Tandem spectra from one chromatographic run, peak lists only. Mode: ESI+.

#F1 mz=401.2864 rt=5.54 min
> pk 401.2901 100
> pk 83.0852 13
> pk 149.0607 12
> pk 399.3024 11
> pk 113.0978 10
> pk 179.0150 10
> pk 390.1491 10
> pk 165.0390 8
> pk 150.1336 8
> pk 225.0805 7
> pk 204.0622 7
> pk 378.0479 7
> pk 205.0358 6
> pk 241.1986 6

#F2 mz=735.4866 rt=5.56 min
> pk 735.4882 100
> pk 732.5505 11
> pk 644.6267 11
> pk 163.0112 10
> pk 184.0740 10
> pk 338.8839 10
> pk 454.7765 10
> pk 443.2494 10
> pk 83.0503 9
> pk 733.5783 9
> pk 235.0348 9
> pk 371.2873 9
> pk 619.9155 9
> pk 635.0840 9

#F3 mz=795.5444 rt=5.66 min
> pk 795.5500 100
> pk 299.1667 6
> pk 146.0578 5
> pk 203.0320 4
> pk 643.2982 4
> pk 337.0968 4
> pk 791.5994 4
> pk 470.1006 4
> pk 640.6262 4
> pk 379.6926 4
> pk 151.0155 4
> pk 311.9872 4
> pk 581.1270 4
> pk 657.1171 4

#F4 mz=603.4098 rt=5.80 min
> pk 603.4061 100
> pk 341.3081 28
> pk 539.2677 13
> pk 540.4330 13
> pk 158.1304 12
> pk 89.0569 12
> pk 335.0808 11
> pk 131.0294 11
> pk 209.0840 10
> pk 342.3096 9
> pk 601.8531 9
> pk 277.1622 9
> pk 247.0942 9
> pk 543.0710 9

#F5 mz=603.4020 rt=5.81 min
> pk 603.4084 100
> pk 341.3049 45
> pk 600.3416 12
> pk 342.3183 11
> pk 155.0082 10
> pk 527.2639 9
> pk 284.1846 8
> pk 307.2116 8
> pk 291.1225 7
> pk 429.3162 7
> pk 261.0411 7
> pk 435.2222 7
> pk 531.8085 7
> pk 583.3345 7

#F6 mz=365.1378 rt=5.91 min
> pk 87.0468 100
> pk 263.7700 78
> pk 219.0337 76
> pk 289.1198 67
> pk 137.0932 63
> pk 296.1803 63
> pk 345.3115 63
> pk 349.2953 63
> pk 93.0749 61
> pk 293.2171 59
> pk 338.9966 59
> pk 355.7344 57
> pk 158.9618 55
> pk 113.0581 45

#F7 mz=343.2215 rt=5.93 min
> pk 343.2218 100
> pk 312.8182 13
> pk 184.0778 9
> pk 192.1775 9
> pk 123.1151 9
> pk 139.0775 8
> pk 105.0213 7
> pk 228.9696 7
> pk 107.0893 7
> pk 163.0770 6
> pk 254.0827 6
> pk 269.1356 6
> pk 272.0039 6
> pk 286.8788 6

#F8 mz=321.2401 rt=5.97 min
> pk 321.2391 100
> pk 319.1779 10
> pk 95.0876 5
> pk 263.2329 4
> pk 281.2478 4
> pk 301.0083 4
> pk 177.0328 3
> pk 86.0923 3
> pk 97.0983 3
> pk 153.1290 3
> pk 157.1199 3
> pk 282.2521 2
> pk 290.1951 2
> pk 162.1391 2

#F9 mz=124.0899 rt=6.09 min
> pk 107.0570 100
> pk 95.0885 79
> pk 84.0426 76

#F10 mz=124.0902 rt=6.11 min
> pk 124.0865 100
> pk 83.0589 3
> pk 84.0590 3
> pk 84.9598 2
> pk 110.0855 2
> pk 107.0577 2

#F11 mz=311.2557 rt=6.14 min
> pk 311.2588 100
> pk 278.1966 11
> pk 295.1063 9
> pk 180.0957 9
> pk 238.1253 9
> pk 180.0785 8
> pk 223.0337 8
> pk 284.0284 8
> pk 275.1540 8
> pk 237.1382 7
> pk 183.1363 6
> pk 145.0983 6
> pk 191.1049 5
> pk 81.0700 5

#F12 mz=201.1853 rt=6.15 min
> pk 201.1874 100
> pk 179.1046 19
> pk 117.0904 16
> pk 103.0736 15
> pk 95.0835 15
> pk 89.0558 11
> pk 116.0054 11
> pk 156.9803 11
> pk 97.9935 10
> pk 173.1432 10
> pk 83.0508 9
> pk 115.9789 7
> pk 183.1705 7
> pk 109.1072 6

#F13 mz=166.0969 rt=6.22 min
> pk 166.0956 100
> pk 124.0878 95
> pk 125.0736 17
> pk 84.9583 15
> pk 84.0465 6
> pk 112.9911 6
> pk 143.9975 6
> pk 102.9667 5

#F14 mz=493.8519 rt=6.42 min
> pk 184.0735 100
> pk 104.1077 26
> pk 117.0901 19
> pk 353.3016 15
> pk 186.1205 10
> pk 185.0708 9
> pk 313.2724 9
> pk 457.5208 9
> pk 478.3337 9
> pk 211.0460 8
> pk 451.3250 8
> pk 389.0480 8
> pk 164.9494 7
> pk 154.0769 6

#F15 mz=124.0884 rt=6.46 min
> pk 124.0865 100
> pk 80.0487 2

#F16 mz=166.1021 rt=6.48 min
> pk 166.0984 100
> pk 124.0866 37
> pk 125.0896 7
> pk 124.0581 6
> pk 84.9598 6
> pk 83.0587 5
> pk 120.0868 5
> pk 140.0828 4
> pk 148.0616 4
> pk 82.0243 4
> pk 80.9464 4
> pk 125.9829 3
> pk 102.9703 3
> pk 107.0579 3

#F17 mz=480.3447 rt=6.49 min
> pk 480.3488 100
> pk 86.0956 26
> pk 184.0755 26
> pk 104.1032 18
> pk 124.9989 9
> pk 181.0293 9
> pk 341.3017 8
> pk 337.1090 8
> pk 305.0414 7
> pk 343.2104 7
> pk 229.0787 6
> pk 337.9961 6
> pk 386.9009 6
> pk 341.1908 6

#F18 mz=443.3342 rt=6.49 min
> pk 443.3371 100
> pk 182.0788 26
> pk 136.0778 26
> pk 240.1481 11
> pk 441.3057 9
> pk 422.0093 8
> pk 85.0259 7
> pk 313.2908 7
> pk 165.0568 7
> pk 263.2238 7
> pk 368.1928 7
> pk 117.0934 7
> pk 315.1898 7
> pk 226.9191 6

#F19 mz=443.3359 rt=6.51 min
> pk 443.3348 100
> pk 165.0541 9
> pk 147.0441 9
> pk 251.0271 9
> pk 168.9295 7
> pk 324.0276 7
> pk 375.2284 7
> pk 397.2639 7
> pk 350.0822 6
> pk 372.8545 6
> pk 136.0772 6
> pk 259.8252 6
> pk 300.0231 6
> pk 163.0226 5

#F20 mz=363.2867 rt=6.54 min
> pk 363.2858 100
> pk 90.9771 13
> pk 301.2287 6
> pk 147.9736 5
> pk 146.0128 5
> pk 210.0879 5
> pk 317.0047 5
> pk 105.0303 5
> pk 203.8760 4
> pk 345.1992 4
> pk 347.3327 4
> pk 307.1449 4
> pk 317.0379 3

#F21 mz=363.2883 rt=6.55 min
> pk 363.2872 100
> pk 80.9371 6
> pk 309.1521 6
> pk 333.1838 6
> pk 305.2223 5
> pk 316.8783 5
> pk 177.8521 5
> pk 166.0156 5
> pk 307.1383 5
> pk 288.9244 5
> pk 360.1782 4
> pk 226.9468 4
> pk 302.1888 4
> pk 358.0718 4

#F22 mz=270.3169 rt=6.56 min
> pk 270.3183 100
> pk 85.1001 13
> pk 92.0477 9
> pk 246.9872 7
> pk 230.1456 6
> pk 211.0952 6
> pk 152.0034 6
> pk 143.9533 6
> pk 212.1020 5
> pk 212.2120 5
> pk 99.1170 5
> pk 233.2263 4
> pk 262.0905 4

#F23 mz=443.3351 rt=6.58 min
> pk 443.3340 100
> pk 101.0674 5
> pk 142.9483 5
> pk 329.9783 5
> pk 249.1232 4
> pk 374.7220 4
> pk 135.0707 4
> pk 318.9617 4
> pk 407.2037 4
> pk 147.0397 3
> pk 205.1240 3
> pk 269.0777 3
> pk 95.0872 3
> pk 297.2445 3

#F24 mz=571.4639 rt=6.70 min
> pk 371.2303 100
> pk 133.0858 48
> pk 89.0569 33
> pk 553.4346 30
> pk 313.2757 22
> pk 571.4607 20
> pk 372.2313 19
> pk 104.1090 16
> pk 569.3236 15
> pk 288.0540 14
> pk 221.1354 13
> pk 136.9315 11
> pk 163.1150 10
> pk 393.2639 10

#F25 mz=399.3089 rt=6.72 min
> pk 399.3070 100
> pk 131.1729 4
> pk 85.0251 4
> pk 84.8818 4
> pk 121.1063 4
> pk 299.1813 3
> pk 381.0218 3
> pk 216.0287 3
> pk 236.1635 3
> pk 184.0745 3
> pk 146.8365 3
> pk 323.1331 3
> pk 397.1928 3
> pk 377.0047 3

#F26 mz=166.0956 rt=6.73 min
> pk 166.0977 100
> pk 124.0868 64
> pk 84.9589 9
> pk 125.0862 9
> pk 105.0563 7
> pk 126.1405 7
> pk 102.9717 7
> pk 149.0962 7
> pk 126.0325 5
> pk 111.0791 5

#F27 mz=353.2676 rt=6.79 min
> pk 353.2639 100
> pk 342.8654 15
> pk 117.0767 11
> pk 163.1554 10
> pk 238.8138 8
> pk 263.1934 8
> pk 293.1742 8
> pk 337.2552 8
> pk 161.1002 7
> pk 195.0769 7
> pk 90.9730 7
> pk 264.2744 7
> pk 350.3011 7
> pk 147.0693 6

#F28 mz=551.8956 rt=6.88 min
> pk 117.0923 100
> pk 233.1768 61
> pk 186.1210 55
> pk 544.3895 47
> pk 117.0716 46
> pk 175.1313 46
> pk 184.0732 45
> pk 543.3948 45
> pk 273.1730 44
> pk 173.0016 43
> pk 439.2492 43
> pk 215.1432 41
> pk 163.0739 39
> pk 461.1946 37

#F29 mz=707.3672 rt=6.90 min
> pk 337.1046 100
> pk 184.0770 28
> pk 338.1079 27
> pk 705.5930 13
> pk 393.2734 12
> pk 185.0800 7
> pk 263.7454 6
> pk 482.0614 6
> pk 184.0525 5
> pk 566.5592 5
> pk 567.5648 5
> pk 568.5876 5
> pk 125.0057 5
> pk 83.0087 5

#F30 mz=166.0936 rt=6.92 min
> pk 124.0849 100
> pk 125.0756 19
> pk 84.0439 18
> pk 148.0891 17
> pk 162.0076 10
> pk 105.0682 9
> pk 125.0199 7
> pk 150.0757 7

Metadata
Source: Homo sapiens
Instrument: impact
Preparation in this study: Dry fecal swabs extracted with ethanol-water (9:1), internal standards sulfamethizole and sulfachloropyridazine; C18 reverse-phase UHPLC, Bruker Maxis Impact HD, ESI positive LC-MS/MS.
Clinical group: healthy
Extract: ethanol-water (9:1)
Material: feces
Method: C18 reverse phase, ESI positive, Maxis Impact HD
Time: day 6
Dataset: Malawi Legume Study
Repository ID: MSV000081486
